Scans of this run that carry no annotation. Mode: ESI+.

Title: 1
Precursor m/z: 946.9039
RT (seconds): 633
#Peak m/z  relative abundance
88.113  100
89.117  5
102.129  81
929.800  7
929.850  4

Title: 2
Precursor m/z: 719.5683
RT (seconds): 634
#Peak m/z  relative abundance
351.227  8
370.349  4
372.366  2
719.571  100

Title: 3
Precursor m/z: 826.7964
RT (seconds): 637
#Peak m/z  relative abundance
523.471  4
524.479  12
525.475  10
551.501  26
552.504  88
553.508  100
579.531  2
580.532  8
581.539  10

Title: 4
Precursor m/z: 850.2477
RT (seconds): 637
#Peak m/z  relative abundance
549.486  6
551.501  66
577.516  100
579.531  3
605.547  3

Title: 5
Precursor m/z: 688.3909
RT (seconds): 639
#Peak m/z  relative abundance
149.133  3
233.248  3
247.245  4
369.352  100
397.226  5
671.488  9

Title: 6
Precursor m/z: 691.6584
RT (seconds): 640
#Peak m/z  relative abundance
135.117  2
147.117  3
161.132  3
243.211  2
369.352  80
370.356  100
674.593  3

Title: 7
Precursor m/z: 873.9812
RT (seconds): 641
#Peak m/z  relative abundance
147.119  9
215.176  9
252.266  17
259.242  9
369.350  100
552.499  9
574.476  9
574.589  26
575.487  19
575.537  14
576.503  31
576.526  9
577.524  9
591.540  7
600.485  7
601.517  17
786.583  36
856.743  43

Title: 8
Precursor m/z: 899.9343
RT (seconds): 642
#Peak m/z  relative abundance
341.304  21
579.531  27
599.503  27
600.493  18
600.516  55
600.595  90
601.513  28
602.524  37
812.612  21
882.867  100
882.892  11

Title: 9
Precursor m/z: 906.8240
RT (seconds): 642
#Peak m/z  relative abundance
576.500  1
577.512  2
578.507  1
601.517  5
602.524  1
603.531  12
604.528  8
605.540  19
606.543  14
607.548  12
608.560  4
609.566  3
631.555  1
632.565  2
633.570  2
889.800  3
903.894  1
906.827  100

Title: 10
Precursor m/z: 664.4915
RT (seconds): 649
#Peak m/z  relative abundance
135.122  5
287.275  3
367.337  11
369.351  100
495.278  9
496.282  5
551.351  8
552.329  16
577.419  6
608.388  18
611.377  5
629.539  14
647.508  6
647.534  9
647.556  27
647.611  4
647.669  4
655.978  4

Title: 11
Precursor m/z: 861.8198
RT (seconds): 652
#Peak m/z  relative abundance
538.508  23
561.516  22
562.543  24
563.537  33
564.547  92
566.576  29
576.509  26
577.516  51
579.533  57
587.543  59
588.539  100
590.559  16
602.515  18
604.545  15
605.551  53
760.593  37
844.789  33
844.819  37

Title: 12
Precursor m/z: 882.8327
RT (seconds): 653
#Peak m/z  relative abundance
267.274  1
551.511  3
552.507  4
553.508  5
577.516  10
578.515  2
579.529  15
580.530  11
581.532  10
582.542  7
583.550  7
605.546  11
606.557  3
607.552  8
608.561  13
609.567  11
865.792  1
882.828  100

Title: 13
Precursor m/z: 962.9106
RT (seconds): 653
#Peak m/z  relative abundance
60.083  1
88.115  2
102.129  21
579.521  1
605.544  1
641.588  1
738.647  1
739.649  2
927.802  1
945.796  1
945.827  2
959.701  1
959.795  1
962.903  100

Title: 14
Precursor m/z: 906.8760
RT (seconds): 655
#Peak m/z  relative abundance
577.515  35
578.520  3
579.523  3
603.531  19
604.536  54
605.542  81
606.552  72
607.557  100
608.566  11
609.572  12
632.568  5
633.577  31
889.813  6
903.916  3

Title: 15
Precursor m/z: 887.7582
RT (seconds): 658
#Peak m/z  relative abundance
237.078  9
268.299  8
369.355  9
565.546  12
566.557  48
576.505  18
601.513  68
602.522  100
603.534  26
604.523  14
604.551  27
614.549  10
628.523  10
786.576  14
786.606  18
790.556  9
870.798  9
871.779  63

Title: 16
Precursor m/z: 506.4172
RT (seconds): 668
#Peak m/z  relative abundance
88.111  9
102.128  3
116.144  100
506.411  25

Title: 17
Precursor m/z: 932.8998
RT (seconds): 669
#Peak m/z  relative abundance
263.237  3
547.471  4
575.502  47
577.519  10
603.534  64
605.552  16
607.570  2
631.564  42
633.581  100
635.594  54
659.594  56
661.612  6
915.852  3

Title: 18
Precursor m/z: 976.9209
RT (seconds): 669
#Peak m/z  relative abundance
88.113  12
607.560  2
675.626  7
941.935  3
958.732  5
976.919  100

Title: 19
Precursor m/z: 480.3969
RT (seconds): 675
#Peak m/z  relative abundance
88.113  93
89.115  19
102.128  5
133.064  6
223.071  5
463.379  9
480.392  100

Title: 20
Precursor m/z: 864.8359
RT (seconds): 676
#Peak m/z  relative abundance
563.536  19
565.555  68
577.515  18
579.539  3
579.550  2
591.567  100
593.589  4
605.551  4
619.596  4
763.585  3
838.617  2
847.809  17
864.833  68

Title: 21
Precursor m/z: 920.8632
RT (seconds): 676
#Peak m/z  relative abundance
88.112  2
549.511  2
575.492  5
577.526  4
607.597  3
613.905  1
619.566  6
621.559  4
621.588  11
623.557  1
623.577  1
635.605  4
647.599  18
649.602  19
661.619  2
675.625  1
759.733  2
920.857  100

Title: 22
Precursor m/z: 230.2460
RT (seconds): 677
#Peak m/z  relative abundance
58.068  14
59.062  3
91.055  1
131.083  1
195.134  10
213.157  2
230.247  100

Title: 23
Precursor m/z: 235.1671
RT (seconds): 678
#Peak m/z  relative abundance
57.073  31
98.978  7
157.015  28
174.082  20
179.105  100
218.110  44

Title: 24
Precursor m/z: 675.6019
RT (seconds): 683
#Peak m/z  relative abundance
307.256  1
640.621  10
673.364  5
675.602  100

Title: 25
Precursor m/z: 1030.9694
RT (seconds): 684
#Peak m/z  relative abundance
88.112  8
343.232  2
369.350  2
445.388  2
935.546  3
935.568  3
953.563  2
953.612  3
965.587  3
995.656  4
995.972  8
996.039  2
1013.999  3
1030.968  100

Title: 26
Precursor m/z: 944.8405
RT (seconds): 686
#Peak m/z  relative abundance
161.136  2
365.323  2
367.337  6
369.350  13
577.521  2
623.583  19
643.575  2
645.553  5
645.614  16
647.576  76
647.630  3
649.588  5
671.612  4
884.498  2
927.820  2
927.863  2
927.968  4
944.842  100

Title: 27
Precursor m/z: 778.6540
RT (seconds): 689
#Peak m/z  relative abundance
209.012  4
221.049  13
237.042  10
239.058  4
461.285  3
473.327  14
479.303  4
489.328  6
491.341  18
507.346  5
713.558  3
725.617  11
731.592  12
743.622  100
743.814  6
761.634  24
761.801  13
778.657  73

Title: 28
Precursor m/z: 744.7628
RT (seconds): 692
#Peak m/z  relative abundance
97.102  2
99.118  1
111.117  4
184.072  13
279.229  4
447.484  22
447.510  5
464.502  3
464.516  2
503.474  1
579.505  3
603.532  10
603.545  2
684.300  7
726.732  6
727.539  3
727.732  49
744.768  100

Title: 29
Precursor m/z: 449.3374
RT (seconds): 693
#Peak m/z  relative abundance
59.063  49
88.115  2
102.131  5
149.047  2
236.964  4
259.070  2
284.914  3
300.990  4
431.893  2
449.341  100

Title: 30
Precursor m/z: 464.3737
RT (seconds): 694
#Peak m/z  relative abundance
73.048  7
74.098  52
88.113  12
117.073  8
149.019  15
149.047  12
207.032  9
223.067  13
341.017  14
343.025  13
403.955  6
404.168  16
429.096  21
431.082  19
446.379  10
447.120  16
447.355  12
464.371  100

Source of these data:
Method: reversed phase LC-QTOF
Run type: pooled QC
Dataset: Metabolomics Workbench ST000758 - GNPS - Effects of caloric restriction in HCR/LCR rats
